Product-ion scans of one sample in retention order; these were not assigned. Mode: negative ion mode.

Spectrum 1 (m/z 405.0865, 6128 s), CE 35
389.434  8;
388.397  6;
387.325  100;
361.332  10;
325.296  7;
324.339  9;
323.303  13;
303.160  18;
277.133  18;
223.186  94

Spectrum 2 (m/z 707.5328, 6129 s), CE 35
689.978  17;
689.050  61;
671.346  34;
669.450  20;
663.254  48;
661.342  22;
653.442  64;
644.814  23;
445.523  12;
299.354  100

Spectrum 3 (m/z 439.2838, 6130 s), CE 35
423.387  47;
422.329  18;
397.330  55;
395.031  25;
379.374  19;
301.308  18;
285.161  26;
259.117  100;
227.069  21;
155.182  17

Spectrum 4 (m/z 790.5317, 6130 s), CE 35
776.902  33;
775.801  32;
772.076  65;
746.862  33;
743.976  30;
728.625  100;
727.961  64;
726.479  35;
646.906  27;
504.396  26

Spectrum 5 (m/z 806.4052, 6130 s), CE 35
788.528  6;
777.486  4;
772.347  9;
762.378  14;
760.591  24;
759.544  100;
758.918  17;
754.500  5;
744.476  3;
602.468  3

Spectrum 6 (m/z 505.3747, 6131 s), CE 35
489.310  5;
487.538  8;
461.496  15;
460.840  4;
459.448  100;
443.336  4;
421.063  3;
415.386  3;
339.361  5;
301.260  2

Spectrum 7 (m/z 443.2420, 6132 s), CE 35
425.380  58;
424.245  25;
407.302  71;
399.250  100;
387.402  24;
353.349  25;
337.349  15;
313.390  14;
259.266  22;
241.165  14

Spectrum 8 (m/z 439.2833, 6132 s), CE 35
437.416  25;
423.470  84;
397.394  100;
395.183  28;
381.347  21;
379.332  29;
343.140  25;
301.305  52;
259.248  68;
227.243  24

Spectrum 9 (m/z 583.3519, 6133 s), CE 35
583.358  64;
566.311  39;
565.491  100;
546.932  47;
539.316  82;
537.515  36;
525.516  20;
519.656  21;
331.129  26;
329.222  35

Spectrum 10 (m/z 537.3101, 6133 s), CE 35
535.638  11;
521.491  81;
519.345  100;
509.229  23;
475.666  62;
452.083  10;
447.478  8;
383.452  10;
365.347  10;
283.100  19

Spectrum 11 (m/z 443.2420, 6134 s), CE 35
425.438  27;
424.421  25;
407.418  100;
398.204  19;
389.348  14;
387.356  55;
384.897  18;
355.413  11;
353.433  27;
333.107  11

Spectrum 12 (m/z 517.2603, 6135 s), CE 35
501.427  14;
500.437  8;
499.491  31;
489.533  8;
475.251  13;
473.505  15;
469.722  7;
463.453  100;
461.421  7;
423.097  7

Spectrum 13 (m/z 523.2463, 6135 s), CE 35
508.211  25;
507.273  100;
506.371  21;
505.326  49;
504.400  33;
479.712  15;
469.350  21;
467.410  24;
461.299  11;
269.017  13

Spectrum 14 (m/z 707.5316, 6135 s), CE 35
691.283  36;
690.081  95;
672.202  24;
665.734  22;
664.381  33;
662.471  57;
654.690  100;
647.119  27;
635.489  23;
300.350  76

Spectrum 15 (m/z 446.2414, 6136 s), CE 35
431.274  100;
429.443  97;
428.526  57;
427.404  34;
417.342  44;
410.489  47;
402.432  56;
401.418  52;
382.121  38;
345.967  39

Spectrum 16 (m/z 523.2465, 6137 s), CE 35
508.483  29;
507.415  100;
506.534  28;
505.371  48;
504.283  31;
478.565  29;
469.430  19;
467.405  18;
424.196  14;
268.973  19

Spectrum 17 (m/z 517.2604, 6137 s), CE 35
502.392  7;
501.351  10;
499.541  18;
477.029  10;
475.522  24;
474.299  7;
473.425  25;
463.431  100;
455.688  5;
205.083  6

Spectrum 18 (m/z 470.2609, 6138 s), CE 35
456.406  6;
453.452  19;
452.486  19;
427.434  100;
426.203  15;
425.072  11;
409.470  5;
407.406  10;
368.851  5;
319.196  13

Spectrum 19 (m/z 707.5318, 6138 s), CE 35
691.239  35;
689.862  25;
664.471  26;
663.755  27;
662.087  48;
654.439  100;
650.058  47;
645.588  28;
565.235  23;
300.348  80

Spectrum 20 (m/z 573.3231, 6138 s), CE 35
559.294  2;
556.526  10;
530.442  7;
529.830  4;
520.571  100;
519.439  11;
511.483  2;
397.101  3;
345.286  3;
288.844  3

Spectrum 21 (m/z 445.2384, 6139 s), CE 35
439.272  14;
427.377  21;
426.311  13;
409.340  16;
408.458  32;
407.415  14;
401.348  67;
400.409  10;
388.225  10;
381.026  100

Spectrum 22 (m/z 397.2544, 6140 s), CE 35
379.310  29;
361.361  15;
359.110  12;
355.150  12;
353.171  47;
343.336  90;
325.278  74;
271.225  30;
245.219  100;
242.854  10

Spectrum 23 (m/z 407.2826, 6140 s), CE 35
389.351  100

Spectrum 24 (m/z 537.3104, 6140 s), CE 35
522.466  7;
521.375  100;
519.954  12;
519.346  34;
501.215  9;
493.391  24;
477.681  8;
475.482  19;
447.525  10;
335.078  8

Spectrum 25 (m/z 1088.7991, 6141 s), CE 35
1071.612  15;
1053.661  30;
1044.059  47;
1043.193  100;
919.074  13;
858.983  13;
818.074  15;
759.530  56;
758.556  78;
713.503  32

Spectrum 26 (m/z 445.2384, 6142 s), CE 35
409.293  16;
408.469  22;
407.440  18;
401.472  35;
389.338  7;
381.072  100;
354.108  14;
353.261  10;
313.309  8;
209.125  7

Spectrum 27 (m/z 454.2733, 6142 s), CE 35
436.206  5;
435.436  5;
408.364  100;
407.489  37

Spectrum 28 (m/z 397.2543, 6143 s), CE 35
379.251  29;
377.338  5;
360.936  16;
353.142  47;
343.265  75;
335.347  11;
326.924  5;
325.344  100;
279.195  4;
245.169  35

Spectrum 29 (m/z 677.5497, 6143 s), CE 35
659.592  15;
649.564  3;
641.595  4;
633.312  3;
631.366  3;
623.306  6;
613.056  100;
593.090  31;
565.476  4;
367.368  3

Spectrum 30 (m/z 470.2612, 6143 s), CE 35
454.426  4;
453.452  12;
452.522  7;
443.402  7;
427.368  100;
425.295  4;
417.171  5;
407.420  9;
387.719  5;
325.316  4

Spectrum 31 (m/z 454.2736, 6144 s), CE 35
436.246  2;
435.453  5;
408.379  100;
407.437  31

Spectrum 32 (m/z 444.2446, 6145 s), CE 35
437.484  20;
425.334  54;
417.468  21;
407.378  31;
400.436  34;
399.262  100;
398.308  28;
390.379  20;
388.280  20;
387.357  44

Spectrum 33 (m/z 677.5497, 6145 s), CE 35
659.393  17;
641.405  9;
639.095  4;
633.283  11;
618.379  9;
613.143  100;
593.043  43;
591.605  5;
491.563  5;
443.069  5

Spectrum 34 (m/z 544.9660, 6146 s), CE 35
527.856  17;
526.400  11;
517.110  7;
501.262  20;
500.337  43;
499.328  38;
498.293  11;
488.436  5;
481.030  100;
396.196  4

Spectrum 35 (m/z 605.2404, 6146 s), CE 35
587.436  3;
573.122  40;
563.375  9;
561.494  6;
559.318  3;
545.316  11;
529.420  100;
473.182  3;
269.131  9

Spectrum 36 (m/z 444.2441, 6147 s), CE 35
425.695  62;
408.472  89;
407.262  69;
400.326  35;
399.326  51;
398.284  37;
387.450  100;
381.453  28;
367.408  29;
354.282  34

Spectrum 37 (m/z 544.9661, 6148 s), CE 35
527.425  5;
526.541  7;
524.169  3;
501.350  8;
500.391  19;
499.217  25;
498.372  4;
481.142  100;
470.242  3;
333.278  3

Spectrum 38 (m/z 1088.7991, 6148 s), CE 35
1071.556  19;
1051.550  6;
1046.289  7;
1044.421  11;
1043.693  100;
1042.684  87;
1031.781  7;
981.003  7;
759.591  25;
758.640  28

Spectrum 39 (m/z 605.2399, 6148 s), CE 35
587.407  5;
573.132  29;
563.204  10;
561.520  3;
560.602  3;
545.143  8;
529.350  100;
269.057  12

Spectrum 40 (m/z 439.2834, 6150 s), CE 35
422.357  9;
421.358  100;
409.674  21;
403.193  12;
395.471  44;
394.255  12;
393.470  10;
367.196  10;
327.227  23;
287.255  9

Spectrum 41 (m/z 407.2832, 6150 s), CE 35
389.344  100

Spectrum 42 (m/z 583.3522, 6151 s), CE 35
579.248  29;
568.332  37;
565.388  100;
549.790  25;
541.484  28;
539.870  21;
539.022  47;
527.513  32;
497.372  30;
351.084  28

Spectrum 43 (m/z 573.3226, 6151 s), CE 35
555.654  3;
530.599  3;
527.936  3;
520.521  100;
416.061  2

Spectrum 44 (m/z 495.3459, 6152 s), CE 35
480.400  9;
479.410  20;
478.371  8;
477.381  38;
459.368  5;
451.521  9;
449.093  9;
433.774  4;
433.166  5;
431.051  100

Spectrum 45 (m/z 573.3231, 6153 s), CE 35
555.620  5;
528.811  3;
519.543  100

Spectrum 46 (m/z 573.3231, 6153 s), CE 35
557.585  13;
556.630  8;
539.411  4;
534.438  3;
531.467  10;
521.554  73;
520.567  15;
519.432  100;
507.171  3;
371.365  2

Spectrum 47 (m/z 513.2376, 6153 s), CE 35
499.514  13;
495.420  11;
494.479  17;
493.140  12;
483.374  9;
481.258  8;
467.436  100;
431.455  6;
422.478  7;
325.091  6

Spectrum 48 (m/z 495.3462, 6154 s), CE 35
480.374  7;
479.239  19;
478.393  11;
477.405  27;
476.481  12;
451.449  15;
450.398  4;
433.698  4;
431.175  100;
241.017  4

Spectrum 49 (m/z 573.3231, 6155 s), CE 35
555.587  4;
529.293  3;
519.497  100

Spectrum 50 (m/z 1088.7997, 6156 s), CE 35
1075.228  24;
1072.054  45;
1044.644  100;
1043.750  82;
1039.967  15;
1000.544  15;
760.107  30;
714.619  32;
713.511  16;
702.639  28

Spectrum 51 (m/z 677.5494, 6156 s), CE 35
665.603  17;
663.474  27;
661.846  40;
661.216  39;
643.505  35;
635.440  100;
633.400  18;
621.631  37;
507.437  16;
493.454  23

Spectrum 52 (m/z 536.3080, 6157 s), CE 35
521.459  92;
519.295  45;
518.344  100;
517.403  70;
508.298  44;
500.734  21;
498.335  38;
401.467  25;
379.018  24;
283.244  18

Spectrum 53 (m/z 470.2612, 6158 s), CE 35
454.407  5;
453.422  13;
452.440  53;
451.392  49;
426.280  100;
425.466  5;
416.361  4;
414.404  4;
395.715  8;
341.252  7

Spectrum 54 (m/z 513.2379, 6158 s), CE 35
507.287  10;
495.500  33;
494.582  16;
485.235  16;
467.265  100;
453.485  14;
451.553  7;
450.688  10;
397.171  10;
311.089  12

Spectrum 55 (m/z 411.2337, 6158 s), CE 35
395.202  7;
394.449  6;
392.441  100;
391.357  22;
390.394  9;
367.341  23;
366.283  8;
349.337  73;
339.332  21;
325.033  9

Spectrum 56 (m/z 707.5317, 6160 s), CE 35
689.907  21;
688.846  24;
663.408  14;
653.428  34;
647.450  7;
645.824  6;
615.352  7;
523.341  10;
456.474  5;
299.357  100

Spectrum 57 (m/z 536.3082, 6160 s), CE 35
521.307  100;
519.247  33;
518.465  79;
517.410  55;
499.298  20;
492.467  25;
491.279  20;
490.273  16;
468.395  70;
408.248  22

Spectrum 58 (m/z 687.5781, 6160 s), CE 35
669.455  2;
651.407  2;
643.285  3;
641.775  100

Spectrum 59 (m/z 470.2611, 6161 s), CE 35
455.489  8;
453.408  13;
452.336  45;
451.355  64;
441.538  8;
426.311  100;
425.131  6;
410.492  3;
407.445  5;
395.374  4

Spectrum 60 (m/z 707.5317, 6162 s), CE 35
689.676  23;
688.633  19;
675.259  4;
674.353  6;
671.385  14;
663.284  9;
653.574  28;
645.815  9;
644.766  14;
299.247  100

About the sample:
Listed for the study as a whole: Petroselinum crispum, blank sample
Acquired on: LTQ-FT (Thermo Fisher Scientific)
Sample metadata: cultivar: Paramount; treatment: cultivation shelf grown; organism: Petroselinum crispum
Project: LC-MS analysis of parsley
Repository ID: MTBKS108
